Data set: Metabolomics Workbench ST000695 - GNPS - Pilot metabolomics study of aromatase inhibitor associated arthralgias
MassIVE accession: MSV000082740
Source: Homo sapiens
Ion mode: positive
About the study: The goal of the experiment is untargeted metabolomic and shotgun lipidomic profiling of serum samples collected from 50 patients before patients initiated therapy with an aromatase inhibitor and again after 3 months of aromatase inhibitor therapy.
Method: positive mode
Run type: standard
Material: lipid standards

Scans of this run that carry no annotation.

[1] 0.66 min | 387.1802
69.0359, 2
93.0710, 3
105.0715, 100
119.0505, 2
121.0661, 15
147.0671, 3
267.1237, 4
387.1832, 65

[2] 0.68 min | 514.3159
83.0871, 1
100.1134, 16
119.0869, 7
135.0809, 1
281.1382, 1
415.2123, 12
512.6739, 1
514.3177, 100

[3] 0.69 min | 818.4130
119.0862, 9
135.0809, 2
281.1385, 6
387.1803, 21
404.2061, 11
415.2110, 100
432.2387, 48
818.4127, 19

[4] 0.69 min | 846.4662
119.0862, 8
135.0811, 2
281.1380, 5
415.2117, 100
432.2386, 44

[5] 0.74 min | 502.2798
88.0772, 17
119.0861, 12
133.0643, 1
135.0816, 2
281.1392, 2
323.1480, 1
373.1787, 1
397.1956, 1
415.2135, 18
439.3206, 3
457.2248, 3
485.3329, 1
485.3705, 1
502.2819, 100

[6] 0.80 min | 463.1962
59.0622, 39
119.0850, 2
120.0901, 3
121.0903, 2
194.1163, 3
290.2788, 1
296.9614, 2
342.9665, 3
417.2256, 3
418.2226, 7
430.0861, 1
446.2165, 3
446.2346, 1
463.2003, 100

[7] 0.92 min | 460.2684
91.0554, 4
119.0861, 59
135.0795, 15
147.0694, 9
230.2475, 15
281.1396, 9
363.3095, 3
363.3277, 3
381.2830, 4
400.1862, 5
415.2130, 100
425.2209, 5
443.2531, 4
460.2634, 83

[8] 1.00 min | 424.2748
101.0593, 2
116.9671, 7
149.0226, 3
195.0356, 45
230.2473, 100
239.1483, 9
383.1028, 3
407.2703, 3
407.3335, 9
424.2784, 30

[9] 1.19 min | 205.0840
63.9332, 11
103.0071, 17
103.9601, 6
122.9410, 23
127.9550, 7
145.0576, 8
149.0219, 19
149.0315, 7
150.9457, 8
152.0749, 10
159.9693, 9
160.0916, 10
163.9680, 100
165.0346, 5

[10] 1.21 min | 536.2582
105.0699, 16
129.0572, 4
133.0655, 7
279.1222, 15
369.1743, 2
399.1785, 19
519.2393, 100
536.2646, 37

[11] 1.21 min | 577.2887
59.0623, 10
195.0393, 2
321.2364, 1
350.8902, 1
448.2665, 1
456.9362, 1
497.4218, 3
560.3799, 4
577.2881, 100

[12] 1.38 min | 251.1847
59.0521, 25
59.0607, 13
120.9826, 7
121.0252, 10
148.9908, 7
149.0229, 100
151.8590, 28
177.0545, 18
205.1210, 17
227.9247, 21
233.1148, 14
237.9137, 18
237.9194, 14
251.1836, 75

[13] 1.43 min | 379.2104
149.0214, 28
196.9442, 16
214.9553, 96
232.9628, 19
233.1880, 24
251.2016, 40
256.9585, 22
256.9970, 27
258.9634, 61
308.2261, 34
326.2343, 91
344.2455, 36
362.2551, 100
379.2059, 19

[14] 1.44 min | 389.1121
116.9675, 22
134.9785, 3
149.0432, 3
152.9885, 2
195.0352, 100
207.0302, 5
223.0627, 7
281.0518, 7
297.0805, 3
371.0540, 19
372.3096, 3
375.8965, 3

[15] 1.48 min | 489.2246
105.0704, 28
111.0423, 3
119.0475, 7
195.0365, 3
211.0606, 2
249.0994, 2
249.1136, 3
369.1624, 6
383.1456, 4
392.3394, 2
428.8945, 3
461.8727, 3
472.3333, 2
489.2282, 100

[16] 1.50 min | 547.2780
59.0631, 16
119.0833, 1
177.1142, 1
292.2323, 1
404.2262, 1
427.0039, 2
450.3932, 1
486.3382, 1
487.0277, 1
489.2197, 1
530.3773, 7
547.2783, 100

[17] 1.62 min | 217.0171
55.0572, 6
83.0502, 8
98.9756, 15
111.0441, 16
115.9639, 11
133.9740, 12
155.0696, 35
157.0157, 5
157.9734, 7
158.0111, 5
173.0797, 34
175.9846, 38
199.0955, 5
217.0171, 100

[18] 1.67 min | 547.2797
59.0638, 15
59.0728, 3
195.0397, 5
273.0697, 3
294.8977, 4
403.2247, 4
426.9422, 4
427.0142, 31
442.9601, 5
450.4073, 3
492.9384, 3
530.2637, 4
530.3735, 19
547.2758, 100

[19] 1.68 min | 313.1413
59.0637, 6
87.0416, 5
91.0557, 100
118.0853, 3
119.0874, 12
149.0232, 97
155.0849, 3
191.8868, 5
200.1529, 4
205.0844, 19
205.0961, 11
234.8971, 4
278.8917, 4
295.2310, 3

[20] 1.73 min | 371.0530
59.0636, 95
153.8604, 12
195.0326, 53
228.1312, 11
232.9725, 25
268.2637, 100
293.0006, 21
302.8565, 17
310.9716, 47
310.9864, 37
328.9964, 22
353.2539, 32
354.2130, 22
371.0554, 39

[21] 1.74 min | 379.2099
149.0222, 25
196.9478, 11
214.9505, 49
233.1925, 10
251.1968, 37
256.9665, 13
258.9441, 8
258.9644, 36
269.2114, 7
280.2303, 7
308.2206, 39
318.9963, 22
326.2306, 74
362.2532, 100

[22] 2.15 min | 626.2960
104.1069, 5
184.0739, 4
282.0029, 15
296.0176, 4
312.0170, 5
324.0441, 4
492.3382, 9
507.2000, 6
510.2502, 25
510.3485, 4
511.3590, 28
529.3318, 13
566.2737, 98
626.2929, 100

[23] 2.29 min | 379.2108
149.0236, 20
214.9545, 47
215.1727, 9
216.9562, 9
232.9610, 9
233.1985, 14
251.1959, 24
256.9659, 15
258.9597, 23
308.2305, 15
326.2348, 100
344.2434, 18
362.2581, 75
379.2150, 7

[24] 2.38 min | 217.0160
55.0566, 6
83.0508, 10
98.9759, 12
111.0442, 14
115.9637, 9
133.9738, 11
155.0693, 33
157.0203, 4
157.9740, 9
158.0114, 6
173.0811, 34
175.9853, 31
199.0945, 5
217.0186, 100

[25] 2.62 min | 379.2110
149.0239, 34
214.9525, 33
233.1877, 20
251.2013, 35
256.9681, 15
258.9608, 25
276.9658, 13
308.2224, 17
318.9746, 12
319.0162, 10
326.2330, 100
344.2459, 35
362.2517, 86
362.3413, 11

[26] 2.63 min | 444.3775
59.0625, 67
133.0846, 7
165.0882, 10
172.9400, 6
199.0735, 8
299.1580, 7
315.1830, 31
347.3123, 19
384.0248, 7
384.2206, 7
399.2524, 35
409.2555, 24
427.3072, 60
444.3781, 100

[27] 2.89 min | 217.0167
55.0575, 5
83.0500, 9
98.9757, 10
111.0442, 14
115.9637, 8
127.0743, 3
133.9739, 8
155.0699, 26
157.9738, 5
158.0114, 4
173.0806, 30
175.9849, 28
199.0982, 5
217.0172, 100

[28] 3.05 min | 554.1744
207.0314, 8
223.0627, 26
225.0429, 3
266.9987, 17
281.0500, 21
285.0088, 3
297.0809, 6
299.0611, 3
341.0158, 3
355.0688, 68
371.1000, 100
519.1365, 4
537.1451, 7
554.1749, 20

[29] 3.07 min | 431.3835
116.9680, 16
134.9784, 5
173.1323, 6
195.0363, 53
198.1862, 4
228.1959, 11
237.0819, 81
244.1909, 20
310.9775, 6
311.2929, 8
312.2967, 12
371.2324, 6
396.2831, 4
431.3847, 100

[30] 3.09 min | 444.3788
59.0624, 59
250.1805, 2
299.1591, 2
311.2921, 1
315.1772, 5
347.3150, 2
399.2518, 6
409.2580, 2
427.3069, 8
444.3770, 100

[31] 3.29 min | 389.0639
116.9678, 26
134.9788, 3
195.0357, 100
371.0545, 19
389.0636, 7

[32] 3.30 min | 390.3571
116.9680, 37
117.9701, 12
134.9764, 6
135.9810, 4
152.9897, 4
195.0357, 98
196.0388, 100
263.2401, 3
355.2386, 2
355.2824, 9
355.3091, 4
372.0585, 44
373.3124, 6
390.3593, 38

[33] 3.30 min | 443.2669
195.0346, 3
309.2099, 95
323.2271, 5
327.2194, 20
369.2679, 3
383.2477, 18
426.3095, 5
443.2655, 100

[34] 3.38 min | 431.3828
116.9675, 13
163.1470, 5
173.1340, 3
181.1592, 3
193.1584, 3
195.0351, 47
211.1694, 4
228.1948, 15
237.0825, 75
244.1879, 14
244.2479, 7
312.2965, 7
386.3268, 3
431.3857, 100

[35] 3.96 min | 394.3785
59.0630, 100
89.0597, 8
133.0884, 9
149.0210, 7
195.0341, 5
195.1229, 41
232.9836, 10
292.9076, 8
293.0008, 12
310.9750, 6
359.2579, 11
377.2651, 9
377.3294, 53
394.3753, 63

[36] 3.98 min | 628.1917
207.0314, 5
223.0631, 24
241.0730, 3
266.9984, 16
281.0506, 19
297.0816, 9
341.0163, 16
355.0692, 91
371.1001, 100
429.0866, 16
445.1190, 25
593.1558, 8
611.1656, 5
628.1924, 56

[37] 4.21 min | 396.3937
59.0628, 100
101.0601, 9
113.1315, 3
149.0230, 29
249.0743, 4
261.1477, 4
379.2108, 20
379.3030, 2
396.3943, 36

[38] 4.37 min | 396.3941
59.0627, 100
101.0600, 10
113.1331, 2
149.0224, 31
249.0748, 3
261.1490, 5
379.2127, 19
396.3929, 35

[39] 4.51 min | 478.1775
73.0486, 4
207.0309, 17
221.0838, 18
223.0629, 25
225.0429, 5
265.0203, 4
266.9984, 22
281.0507, 65
285.0094, 4
297.0819, 32
299.0612, 8
355.0695, 71
371.1008, 100
478.1773, 24

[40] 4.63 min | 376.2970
98.9772, 4
182.1889, 16
256.9630, 7
274.9384, 24
274.9675, 5
284.9602, 4
315.9691, 4
315.9973, 7
316.0094, 5
340.2508, 5
341.2147, 5
341.2996, 18
359.3162, 14
376.2972, 100

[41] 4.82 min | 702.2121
207.0333, 3
223.0636, 13
266.9988, 10
281.0510, 17
297.0816, 10
341.0179, 27
355.0695, 65
359.0257, 3
371.0995, 58
429.0881, 40
445.1194, 40
519.1355, 4
667.1722, 11
702.2111, 100

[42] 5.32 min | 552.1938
207.0313, 44
223.0625, 100
225.0429, 13
266.9993, 12
281.0510, 66
297.0839, 7
313.1129, 18
341.0178, 28
355.0691, 48
371.1008, 36
429.0889, 46
445.1185, 61
535.1665, 15
552.1951, 45

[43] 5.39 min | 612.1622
207.0306, 11
223.0623, 30
266.9990, 6
281.0505, 100
297.0815, 67
299.0604, 18
355.0679, 92
371.1006, 6
373.0789, 10
400.9833, 4
489.0569, 5
505.0837, 7
595.1348, 28
612.1623, 70

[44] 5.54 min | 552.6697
59.0625, 23
207.0388, 1
223.0597, 2
223.0703, 1
266.9966, 1
281.0501, 4
355.0650, 7
371.0956, 5
372.1043, 2
445.1177, 3
535.4355, 2
535.4612, 2
535.4714, 1
552.6702, 100

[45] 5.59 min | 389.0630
116.9682, 25
134.9785, 4
195.0361, 100
371.0549, 19
389.0665, 7

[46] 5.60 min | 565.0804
116.9681, 3
195.0351, 26
268.9473, 4
310.9995, 8
329.0070, 12
353.0431, 5
371.0539, 100
565.0854, 5

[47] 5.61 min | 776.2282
223.0626, 5
266.9973, 4
281.0503, 17
297.0785, 5
341.0162, 14
355.0693, 41
371.0997, 40
415.0302, 4
429.0882, 21
445.1152, 24
503.1081, 12
519.1424, 7
741.1899, 15
776.2288, 100

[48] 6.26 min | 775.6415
184.0729, 25
717.5889, 100
775.6402, 13

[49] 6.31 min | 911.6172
184.0730, 15
717.5889, 100
911.6161, 21

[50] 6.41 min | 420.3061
59.0630, 26
129.0168, 17
139.0014, 8
149.0215, 6
157.0114, 7
185.0821, 22
217.0367, 5
259.1560, 13
273.0960, 10
325.0417, 8
329.1569, 23
361.2216, 9
403.2296, 31
420.3050, 100

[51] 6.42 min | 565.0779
116.9664, 2
195.0357, 27
268.9507, 3
310.9958, 7
329.0060, 12
353.0431, 4
371.0540, 100
565.0806, 12

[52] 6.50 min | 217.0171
55.0576, 4
59.0634, 5
83.0515, 5
98.9754, 5
101.0614, 3
111.0440, 9
115.9648, 6
127.0830, 5
133.9748, 7
155.0709, 15
173.0795, 18
175.9864, 15
199.0982, 5
217.0172, 100

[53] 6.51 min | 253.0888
59.0628, 43
88.9372, 2
114.9532, 2
116.9673, 58
134.9784, 4
152.9911, 2
195.0356, 100
253.0910, 12

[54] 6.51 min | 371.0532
59.0642, 24
116.9676, 33
134.9815, 4
159.0171, 5
184.8560, 10
195.0353, 65
268.2653, 21
268.9511, 14
293.0017, 7
310.9814, 21
311.0138, 8
329.0069, 23
353.0509, 9
371.0507, 100

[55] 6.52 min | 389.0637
116.9676, 24
134.9777, 4
195.0357, 100
329.0066, 2
371.0538, 24
389.0648, 9

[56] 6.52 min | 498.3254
59.0499, 8
87.0418, 5
87.0486, 8
97.0677, 4
101.0597, 4
115.0777, 8
145.0908, 6
173.1187, 1
203.1260, 9
372.9728, 26
400.2007, 6
457.3274, 9
481.3423, 11
498.3221, 100

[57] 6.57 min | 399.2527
59.0624, 8
199.0724, 9
217.0169, 5
225.0890, 3
256.9593, 4
274.9662, 4
279.0372, 5
296.2931, 4
299.1619, 31
338.9598, 32
339.0350, 3
381.3170, 11
382.3697, 6
399.2484, 100

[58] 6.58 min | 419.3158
57.0736, 10
71.0878, 22
85.1026, 16
127.1475, 19
149.0219, 100
183.1376, 9
195.0332, 16
275.1589, 27
293.1752, 23
298.9529, 11
314.9918, 22
358.9301, 11
384.3247, 14
419.3184, 95

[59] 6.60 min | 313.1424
59.0677, 3
65.0420, 4
91.0549, 100
118.0874, 14
119.0906, 8
121.0270, 3
149.0229, 99
205.0845, 21
210.8653, 4
243.0842, 3
252.8861, 3
296.1883, 7
296.2324, 8
296.2446, 3

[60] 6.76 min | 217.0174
55.0570, 3
83.0502, 4
98.9754, 3
111.0439, 7
113.0594, 1
115.9637, 4
127.0751, 1
133.9744, 4
155.0702, 15
157.9745, 3
173.0804, 15
175.9847, 14
199.0970, 2
217.0178, 100
